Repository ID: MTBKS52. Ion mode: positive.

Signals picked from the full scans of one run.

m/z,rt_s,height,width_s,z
102.124,853,9.1e0,6,-
604.572,853,5.4e0,5,-
703.562,853,5.1e0,4,-
182.963,854,3.1e1,5,-
223.994,854,2.9e1,4,-
161.973,854,7.1e0,6,-
659.510,854,6.1e0,6,-
656.617,854,6.1e0,3,-
570.450,855,1.9e1,5,-
144.983,855,1.3e1,5,-
241.891,855,2.1e1,4,-
149.032,855,7.1e0,4,-
282.932,856,6.1e0,6,-
101.969,856,1.2e1,4,-
576.531,856,5.1e0,4,-
156.989,857,9.1e0,5,-
448.257,857,2.7e1,10,-
100.014,857,2.2e1,9,-
102.129,857,1.2e1,12,-
101.010,857,1.1e1,4,-
509.409,857,5.1e0,4,-
114.020,858,1.0e1,6,-
702.535,858,8.1e0,4,-
619.424,858,6.1e0,4,-
539.189,858,3.1e1,6,-
270.096,858,2.7e1,8,-
113.965,858,1.0e1,4,-
466.427,858,9.2e0,4,-
746.551,858,8.1e0,5,-
270.100,859,3.4e1,13,-
284.917,859,3.0e1,4,-
101.510,859,1.6e1,14,-
578.190,859,8.1e0,6,-
167.988,859,6.1e0,5,-
142.995,860,2.3e1,10,-
187.987,861,4.1e0,4,-
101.969,861,1.1e1,3,-
423.391,861,5.1e0,4,-
110.018,862,1.7e1,10,-
149.027,862,8.1e0,6,-
113.516,862,7.1e0,3,-
466.270,863,2.9e1,19,-
241.888,863,1.6e1,6,-
377.318,863,7.1e0,3,-
182.969,863,3.1e1,11,-
538.533,864,8.1e0,4,-
165.988,864,1.6e1,4,-
117.964,864,1.0e1,9,-
618.582,864,8.1e0,6,-
662.661,864,4.1e0,5,-
245.883,865,2.1e1,7,-
115.965,865,2.0e1,5,-
100.012,865,1.7e1,17,-
286.910,865,1.4e1,11,-
443.334,865,1.2e1,6,-
271.102,865,1.2e1,5,-
156.999,865,9.2e0,5,-
270.603,865,7.1e0,9,-
449.277,865,1.0e1,4,-
594.614,865,8.1e0,4,-
111.980,865,4.1e0,4,-
110.021,866,1.9e1,2,-
520.489,866,7.1e0,4,-
111.650,866,5.1e0,4,-
223.995,866,2.0e1,6,-
606.575,866,6.0e0,5,-
448.258,867,2.4e1,3,-
114.015,867,1.3e1,4,-
149.022,867,8.5e0,7,-
355.294,867,8.1e0,4,-
399.316,867,8.9e0,4,-
524.517,867,6.1e0,3,-
144.982,868,1.4e1,12,-
311.265,868,2.9e1,6,-
165.994,868,1.3e1,5,-
540.201,868,1.0e1,4,-
526.421,869,6.7e0,4,-
604.582,869,9.1e0,6,-
114.018,870,8.8e0,3,-
100.953,870,8.4e0,5,-
685.114,870,8.1e0,3,-
115.968,870,2.1e1,10,-
302.986,870,1.6e1,4,-
511.485,870,5.1e0,3,-
467.275,871,2.4e1,11,1
448.271,871,1.9e1,3,-
271.098,871,1.0e1,4,-
113.969,871,8.1e0,5,-
646.637,871,6.1e0,4,-
140.995,872,3.6e1,10,-
539.204,872,3.1e1,5,-
468.459,872,8.1e0,4,-
505.256,872,2.5e1,6,-
256.923,872,1.3e1,3,-
185.990,872,7.1e0,4,-
311.260,873,2.7e1,7,-
241.884,873,2.4e1,6,-
145.962,873,2.3e1,7,-
506.469,873,1.3e1,9,-
114.015,873,9.1e0,3,-
507.272,874,1.9e1,4,-
224.990,874,7.1e0,4,-
466.267,874,2.7e1,4,-
110.020,874,1.4e1,4,-
314.288,875,2.0e1,4,-
117.962,875,1.5e1,7,-
391.817,875,6.1e0,3,-
541.199,875,2.9e1,9,-
467.283,875,1.8e1,9,-
125.974,875,6.1e0,6,-
927.230,875,4.1e0,5,-
261.881,875,3.0e0,5,-
594.609,876,1.1e1,5,-
146.976,876,7.1e0,3,-
661.637,876,6.1e0,7,-
110.023,876,1.5e1,5,-
271.092,876,9.1e0,5,-
504.460,876,6.1e0,6,-
245.886,877,2.9e1,4,-
165.993,877,1.5e1,9,-
100.963,877,6.1e0,4,-
539.192,877,3.0e1,4,-
101.970,877,5.1e0,5,-
102.510,878,5.1e0,5,-
256.266,878,2.6e1,6,-
270.098,878,2.2e1,13,-
113.964,878,1.2e1,3,-
338.346,879,1.1e1,5,-
616.579,879,7.7e0,5,-
468.454,879,1.2e1,4,-
154.971,879,8.1e0,3,-
654.340,880,1.9e1,4,-
311.254,880,1.8e1,3,-
101.009,880,1.0e1,4,-
159.967,880,4.1e0,6,-
578.189,880,3.0e0,4,-
507.272,880,2.6e1,5,-
110.018,880,1.6e1,8,-
570.460,880,7.6e0,3,-
492.469,881,1.1e1,6,-
715.187,881,9.1e0,4,-
588.558,881,1.0e1,5,-
682.393,881,9.8e0,6,-
622.617,881,8.1e0,4,-
690.697,881,8.1e0,4,-
391.815,881,5.1e0,5,-
526.447,882,8.1e0,4,-
114.013,882,7.1e0,4,-
111.808,882,3.0e0,6,-
508.487,882,1.6e1,4,-
534.518,882,9.1e0,4,-
490.433,883,4.1e0,4,-
182.969,883,3.0e1,5,-
554.569,883,9.1e0,4,-
512.531,884,8.2e0,5,-
560.528,884,8.1e0,3,-
496.493,884,1.5e1,5,-
606.590,884,1.1e1,6,-
449.276,884,1.0e1,3,-
646.605,884,8.1e0,4,-
575.415,884,6.1e0,6,-
578.569,885,1.3e1,6,-
562.534,885,1.1e1,6,-
514.538,885,6.1e0,5,-
523.488,885,4.1e0,2,-
158.965,885,1.3e1,6,-
466.269,886,2.4e1,12,-
526.523,886,9.1e0,4,-
114.017,886,8.4e0,4,-
467.282,886,2.2e1,7,-
286.905,886,1.4e1,10,-
125.972,887,7.6e0,4,-
572.510,887,5.4e0,6,-
558.698,887,3.0e0,4,-
507.482,887,9.1e0,7,-
146.985,887,8.0e0,6,-
100.015,888,1.9e1,5,-
662.649,888,1.5e1,3,-
314.272,888,1.4e1,6,-
609.593,888,1.1e1,4,-
498.507,888,8.1e0,9,-
649.642,888,6.1e0,3,-
111.669,888,3.2e0,5,-
539.199,888,2.9e1,13,-
546.512,888,7.1e0,4,-
109.522,888,5.1e0,3,-
236.176,888,3.0e0,6,-
682.159,889,5.1e0,5,-
270.104,890,1.4e1,7,-
466.448,890,1.1e1,4,-
622.624,890,1.3e1,4,-
182.187,890,1.2e1,5,-
113.512,890,8.1e0,5,-
638.651,890,5.1e0,4,-
241.889,891,1.8e1,7,-
453.786,891,1.4e1,4,-
602.575,891,1.2e1,4,-
338.343,891,1.1e1,7,-
540.197,891,1.0e1,5,-
676.673,891,7.1e0,6,-
433.240,891,6.1e0,6,-
293.884,891,6.1e0,4,-
165.989,891,1.7e1,3,-
567.561,891,9.1e0,6,-
619.601,891,7.1e0,4,-
443.343,891,7.1e0,3,-
291.886,891,5.6e0,6,-
496.490,892,1.5e1,9,-
185.990,892,1.0e1,5,-
624.628,892,9.1e0,3,-
111.703,892,5.1e0,4,-
100.108,892,4.1e0,3,-
145.959,892,2.7e1,7,-
534.510,892,1.8e1,8,-
302.983,893,1.6e1,6,-
520.475,893,1.3e1,5,-
480.440,893,1.0e1,5,-
552.543,893,1.0e1,7,-
478.446,893,8.1e0,4,-
128.957,893,4.1e0,5,-
102.135,893,1.3e1,4,-
492.454,893,1.1e1,4,-
560.535,893,7.1e0,4,-
635.645,893,7.1e0,4,-
448.258,894,1.5e1,4,-
604.571,894,1.5e1,7,-
138.978,894,1.8e1,4,-
117.962,894,1.6e1,4,-
550.548,894,1.3e1,5,-
124.963,894,8.1e0,6,-
464.415,894,5.1e0,3,-
313.911,895,1.3e1,5,-
614.573,895,8.1e0,3,-
109.516,895,5.1e0,4,-
282.286,895,1.6e1,3,-
158.963,895,1.2e1,4,-
539.191,896,2.6e1,10,-
674.648,896,1.3e1,3,-
224.996,896,1.1e1,6,-
537.191,896,9.1e0,4,-
531.380,896,6.1e0,4,-
562.545,897,1.3e1,4,-
664.674,897,1.0e1,5,-
673.628,897,6.1e0,4,-
510.491,897,1.6e1,4,-
102.128,897,1.3e1,4,-
156.991,897,1.3e1,7,-
112.970,898,8.1e0,5,-
666.682,898,7.1e0,4,-
622.625,898,2.1e1,3,-
552.563,898,2.0e1,3,-
604.584,898,1.6e1,4,-
534.498,898,1.5e1,3,-
560.524,898,1.5e1,6,-
137.966,898,1.3e1,7,-
646.622,898,1.1e1,5,-
494.798,898,1.1e1,4,-
558.511,898,1.0e1,11,-
670.626,898,5.1e0,4,-
100.012,899,2.9e1,10,-
138.980,899,2.0e1,8,-
580.205,899,6.1e0,5,-
486.491,899,5.1e0,4,-
524.516,899,1.8e1,4,-
172.983,899,7.1e0,4,-
146.981,900,1.7e1,8,-
606.595,900,1.6e1,4,-
311.261,900,1.4e1,3,-
125.973,900,1.0e1,3,-
647.627,900,9.1e0,4,-
928.221,900,6.1e0,3,-
505.252,900,2.6e1,9,-
100.959,900,2.2e1,7,-
282.278,900,1.2e1,7,-
484.486,900,9.1e0,3,-
505.269,901,2.3e1,4,-
592.598,901,1.5e1,4,-
660.633,901,1.0e1,5,-
453.793,901,2.0e1,8,-
588.553,901,1.2e1,6,-
552.534,902,1.1e1,4,-
579.575,902,9.1e0,3,-
520.490,902,2.0e1,4,-
244.883,902,1.8e1,6,-
537.515,902,1.4e1,7,-
662.659,902,1.2e1,5,-
215.884,902,9.1e0,4,-
715.197,902,7.9e0,3,-
682.157,903,1.0e1,4,-
110.020,903,3.0e1,17,-
510.500,904,2.4e1,4,-
178.990,904,9.1e0,5,-
470.467,904,8.1e0,8,-
165.995,904,3.3e1,12,-
114.017,904,2.3e1,10,-
522.500,904,1.9e1,14,-
102.012,904,7.8e0,6,-
109.104,904,6.1e0,5,-
314.913,904,5.1e0,3,-
256.914,905,2.2e1,4,-
563.545,905,1.1e1,5,-
338.347,905,2.0e1,5,-
658.613,905,1.9e1,6,-
678.702,905,1.0e1,4,-
246.883,906,1.4e1,4,-
550.534,906,2.0e1,8,-
539.189,906,1.7e1,6,-
927.239,906,1.1e1,5,-
113.968,907,1.8e1,6,-
520.497,907,1.5e1,7,-
549.521,907,1.3e1,5,-
182.190,907,1.1e1,4,-
453.785,907,2.5e1,6,-
247.882,907,1.0e1,6,-
562.530,908,2.0e1,8,-
630.605,908,1.8e1,3,-
207.017,908,1.5e1,6,-
167.988,908,1.4e1,5,-
172.988,908,1.0e1,3,-
295.881,908,9.1e0,4,-
523.485,908,7.1e0,4,-
157.086,908,6.1e0,3,-
114.015,909,2.9e1,7,-
102.510,909,1.3e1,11,-
185.987,909,9.1e0,3,-
142.994,909,3.2e1,5,-
103.960,909,1.6e1,9,-
112.460,909,6.3e0,6,-
113.965,910,1.9e1,4,-
124.969,910,1.8e1,3,-
111.276,910,1.2e1,6,-
689.647,910,8.1e0,5,-
496.485,910,2.1e1,10,-
674.647,910,1.8e1,6,-
622.617,910,1.7e1,4,-
586.522,911,1.0e1,4,-
131.534,911,5.1e0,6,-
256.919,911,2.6e1,7,-
588.554,911,1.7e1,4,-
480.456,911,1.1e1,7,-
149.026,911,8.3e0,5,-
507.274,912,3.3e1,13,-
541.203,912,1.9e1,9,-
146.982,912,2.6e1,10,-
286.911,912,2.5e1,9,-
596.600,912,1.8e1,3,-
578.575,913,2.1e1,5,-
510.504,913,2.0e1,5,-
113.519,913,2.0e1,5,-
482.461,913,1.6e1,6,-
522.501,913,2.8e1,5,-
508.483,913,1.8e1,8,-
100.957,913,1.6e1,6,-
688.656,913,1.4e1,9,-
506.469,913,1.3e1,4,-
125.968,913,1.2e1,10,-
117.963,914,2.8e1,19,-
606.584,914,2.2e1,5,-
114.018,914,2.1e1,4,-
244.891,914,1.8e1,5,-
508.274,914,1.2e1,6,-
111.279,914,1.1e1,9,-
111.690,914,6.8e0,3,-
536.523,914,2.7e1,9,-
610.639,914,1.6e1,4,-
704.695,914,1.1e1,6,-
101.508,915,3.7e1,40,-
256.915,915,2.3e1,6,-
110.019,915,2.2e1,11,-
526.526,915,2.2e1,5,-
466.429,915,1.4e1,8,-
615.543,915,1.1e1,7,-
561.548,915,7.1e0,2,-
496.495,916,2.5e1,7,-
592.586,916,2.4e1,4,-
578.562,916,2.4e1,4,-
114.014,916,2.4e1,5,-
652.632,916,7.8e0,4,-
564.552,916,2.7e1,5,-
620.621,916,2.0e1,5,-
111.888,916,7.0e0,6,-
600.548,917,1.7e1,3,-
125.975,917,1.6e1,5,-
215.894,917,1.1e1,6,-
590.560,917,2.6e1,5,-
223.070,917,2.4e1,3,-
574.529,917,2.3e1,14,-
577.540,917,1.2e1,6,-
593.281,918,3.7e1,6,-
100.959,918,2.6e1,4,-
632.609,918,2.3e1,5,1
540.541,918,2.1e1,11,-
137.966,918,8.2e0,4,-
495.473,918,7.1e0,3,-
537.153,918,2.8e1,4,-
562.527,918,2.6e1,5,-
593.270,918,2.6e1,5,-
223.070,918,2.4e1,3,-
572.190,918,1.2e1,4,-
223.988,919,3.7e1,5,-
